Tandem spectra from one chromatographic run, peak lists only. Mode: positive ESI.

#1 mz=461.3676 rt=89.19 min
>15%:
85.1009, 99.0907, 141.0660, 155.0770, 289.2177, 303.1572, 307.1566, 321.2288, 443.4636
<15%:
113.1389, 148.9405, 167.0390, 255.1287, 302.3055, 401.2786, 444.2957

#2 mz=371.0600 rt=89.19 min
>15%:
195.0382
<15%:
116.9693, 268.9527, 311.0001, 329.0107, 353.0476, 371.0583

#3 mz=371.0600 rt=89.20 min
>15%:
194.9691, 259.1442, 328.9629, 353.0317, 355.0624
<15%:
129.1288, 146.9611, 241.1887, 268.9291, 295.0547, 310.9550

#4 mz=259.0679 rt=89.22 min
>15%:
108.1203, 137.0845, 175.1723, 183.0714, 184.9926, 199.1175, 213.2029, 216.0762, 216.9927, 223.2838, 232.0188, 240.1969, 241.1175
<15%:
105.0698, 123.0600, 139.0591, 147.1673, 157.0782, 171.1672, 177.1361, 181.1540, 181.9988, 189.1022, 201.0798, 202.0059, 209.1745, 226.9803, 231.1494

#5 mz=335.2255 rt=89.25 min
>15%:
195.1262, 205.1046, 223.1234, 233.1156, 275.1380, 279.3000, 317.2265, 318.2107
<15%:
148.9859, 165.1472, 189.9436, 193.0322, 233.7333, 235.2219, 259.2004, 261.2365, 264.2062, 285.1976, 291.2177, 293.2180, 294.0758, 299.2819, 300.1965, 303.2709, 315.0340, 326.6920

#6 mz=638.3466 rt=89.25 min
>15%:
283.2670, 337.0290, 393.0897, 394.0949, 525.1835, 526.1893, 582.2534
<15%:
116.1116, 118.9235, 147.1188, 149.0998, 188.0779, 297.8404, 311.2978, 338.0297, 341.7795, 415.2992, 435.3251, 436.8059, 444.2540, 470.1306, 529.2634, 581.2554

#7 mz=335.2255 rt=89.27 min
>15%:
149.0308, 195.0246, 205.2154, 223.1166, 233.1980, 277.2765, 317.2389
<15%:
154.0872, 181.0739, 188.1768, 221.0521, 222.0068, 225.1134, 243.1188, 247.1243, 250.1051, 256.1396, 278.1475, 279.2675, 289.1412, 291.2997, 292.9049, 299.2047, 300.1224, 303.2781, 307.1345, 307.9978, 318.0887

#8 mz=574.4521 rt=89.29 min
>15%:
128.1163, 237.1817, 433.1775, 434.1481, 447.4677, 514.1475, 516.3176, 531.0832, 556.3679, 557.4663
<15%:
123.0265, 189.1050, 292.9842, 294.2769, 304.2817, 333.2095, 361.2165, 380.1383, 407.2841, 448.2758, 455.4352, 458.3113, 489.2099, 503.1175, 515.2946, 534.9413, 544.2756, 545.8588

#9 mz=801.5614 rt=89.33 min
>15%:
219.1372, 783.1863, 784.3922
<15%:
203.1522, 431.0859, 545.5696, 560.3300, 573.5430, 669.6436, 727.5880, 728.5231

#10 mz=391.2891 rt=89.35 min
>15%:
113.1398, 148.9320, 167.0142, 261.1256, 279.0691, 373.2696
<15%:
195.0643, 233.1906, 247.1527, 251.1125, 275.1928, 331.2685, 374.2780

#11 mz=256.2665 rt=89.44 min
>15%:
180.0100, 196.1156, 228.1846, 238.1638, 239.0910
<15%:
110.0231, 153.1102, 165.0258, 182.1092, 183.1415, 197.1935, 198.1234, 200.1022, 210.0743, 213.1097, 214.0863, 219.8331, 226.2675, 229.0478

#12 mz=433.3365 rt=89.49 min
>15%:
98.9853, 149.0249
<15%:
210.9518

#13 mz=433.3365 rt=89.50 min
>15%:
85.1100, 127.1673, 141.1319, 148.9606, 275.0438, 289.0604, 293.1499, 307.1015, 320.9591, 416.1982
<15%:
99.1104, 322.9461, 373.3254, 375.2940, 415.2417

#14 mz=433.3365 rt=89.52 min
>15%:
85.1138, 127.1226, 141.0340, 148.9946, 275.1174, 289.1584, 293.1587, 307.2411, 320.9625, 322.9142
<15%:
167.1563, 273.7831, 288.3390, 318.9603, 373.2436, 415.3465, 416.3241

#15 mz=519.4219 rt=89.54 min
>15%:
241.1676, 311.3665, 459.3718, 461.2826, 501.5092, 502.4230, 503.3499
<15%:
217.2598, 227.2278, 237.0580, 265.2895, 269.1955, 283.2392, 295.2644, 297.2581, 333.0179, 367.4017, 391.2144, 403.3659, 405.4687, 408.2495, 431.1920, 444.2428, 458.3101, 477.8426, 483.4682, 496.7726, 512.8898

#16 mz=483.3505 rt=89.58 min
>15%:
227.0858, 329.1929, 343.2084, 423.3541, 424.3081, 465.2243, 466.4309
<15%:
171.1883, 192.0057, 259.1648, 291.8675, 293.1135, 297.1880, 301.2391, 327.2805, 353.3021, 357.2086, 373.6827, 381.1801, 393.4047, 399.1754, 410.2936, 434.1010, 439.2318, 441.4832, 473.7183, 474.9542, 481.1133

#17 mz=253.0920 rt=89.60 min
>15%:
59.0654, 192.9622, 195.0883, 210.9763, 235.1657
<15%:
151.0255, 169.0625, 175.0970, 176.9835, 191.2260, 193.9780, 197.1910, 207.1777, 217.2208, 236.2533

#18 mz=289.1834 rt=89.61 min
>15%:
116.9102, 172.9734, 174.9165, 229.0371
<15%:
98.9854, 106.0878, 121.0297, 125.0017, 132.9056, 144.9421, 160.9789, 162.9752, 173.9751, 190.9843, 224.9685, 226.9677, 271.2091

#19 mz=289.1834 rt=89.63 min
>15%:
228.9810, 271.2352, 272.1768
<15%:
106.0849, 117.1006, 135.0981, 173.0432, 179.1354, 183.1851, 193.2397, 230.1095, 243.2448, 245.1787, 246.0993, 261.1534

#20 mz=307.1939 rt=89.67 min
>15%:
121.0295, 149.0249
<15%:
154.1639, 213.0569, 226.2059, 287.0757, 290.9005

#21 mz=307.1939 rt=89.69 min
>15%:
141.1757, 149.0257, 167.0435, 289.2149
<15%:
99.0948, 219.1371, 247.1598, 290.1284

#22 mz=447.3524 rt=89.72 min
>15%:
99.0773, 141.0815, 289.0901, 307.1600
<15%:
149.0329

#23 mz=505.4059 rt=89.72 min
>15%:
227.1291, 311.0633, 445.4781, 469.4872, 487.4814, 488.3506, 497.0919
<15%:
183.1709, 189.2145, 203.1445, 237.2254, 253.2057, 267.2088, 283.1907, 316.7554, 333.3394, 418.1807, 419.2507, 442.0274, 443.3694, 449.3948, 455.5196, 459.4676, 461.0157, 463.2358, 475.2424, 478.0553, 489.5308

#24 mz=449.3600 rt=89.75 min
>15%:
141.1009, 142.0773, 143.1143, 289.1066, 290.1371, 291.1639, 308.1962, 309.2088, 431.3214
<15%:
148.9713, 307.2348, 389.1582, 393.1152, 430.4987, 432.3718

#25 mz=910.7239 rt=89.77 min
>15%:
235.1484, 283.3462, 306.1964, 439.2788, 471.3371, 518.2966, 525.6056, 608.4490, 611.5077, 617.5258, 626.4692, 656.8218, 670.6389, 708.0323, 723.3737, 738.5994, 756.9678, 759.3229, 770.9252, 806.6959, 827.3500, 841.8474, 849.7604, 850.5662, 875.5717, 876.2637, 879.4137, 892.9332

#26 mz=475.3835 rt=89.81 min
>15%:
99.1084, 113.0548, 141.1497, 149.0576, 155.1212, 289.1509, 303.1274, 307.2666, 317.1792, 321.2693, 335.3315, 387.3176, 415.1953, 417.2975, 419.2747, 457.3548
<15%:
239.0822, 273.2396, 323.2436, 341.3452, 347.4250, 401.3878, 431.2328, 432.1039, 434.2600, 443.0217, 458.2188, 466.4467

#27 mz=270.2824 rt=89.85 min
>15%:
158.0880, 252.2310
<15%:
144.1535, 197.9883, 210.2268, 211.8120, 229.1227, 253.2253

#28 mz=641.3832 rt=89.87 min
>15%:
194.9735, 283.3231, 511.4086, 623.4453, 624.5247
<15%:
149.1216, 196.0109, 284.3492, 311.3761, 357.3365, 395.3586, 421.3067, 429.1940, 495.4656, 506.2935, 518.5850, 531.6031, 539.9764, 559.8001, 564.5389, 567.4150, 570.4479, 581.5339, 582.5306, 589.6149, 611.4216, 625.5823, 632.5895

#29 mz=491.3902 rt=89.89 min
>15%:
235.2088, 403.3092, 431.1358, 433.2448, 450.0005, 455.1344, 473.3125, 474.2294, 482.9821
<15%:
223.0347, 239.2000, 257.0375, 269.2541, 295.1990, 303.2701, 312.1535, 340.1352, 353.0450, 357.9180, 361.2721, 379.2325, 383.2177, 415.3982, 431.9557, 435.3797, 446.5211, 453.0746, 475.4427

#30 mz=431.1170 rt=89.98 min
>15%:
98.9853, 208.9551, 316.9290, 413.0810
<15%:
195.0391, 210.9523, 311.2973, 343.0228, 361.0313

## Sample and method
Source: Mus musculus
Instrument: LTQ Orbitrap Velos
Preparation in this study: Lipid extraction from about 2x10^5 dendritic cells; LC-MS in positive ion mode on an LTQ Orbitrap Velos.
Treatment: West Nile virus wild type (WNV-NY)
Method: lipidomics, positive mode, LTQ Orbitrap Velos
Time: 8 h
Material: dendritic cells
Title: Mouse dendritic cell lipidome response to wild-type West Nile virus (WNV-NY)
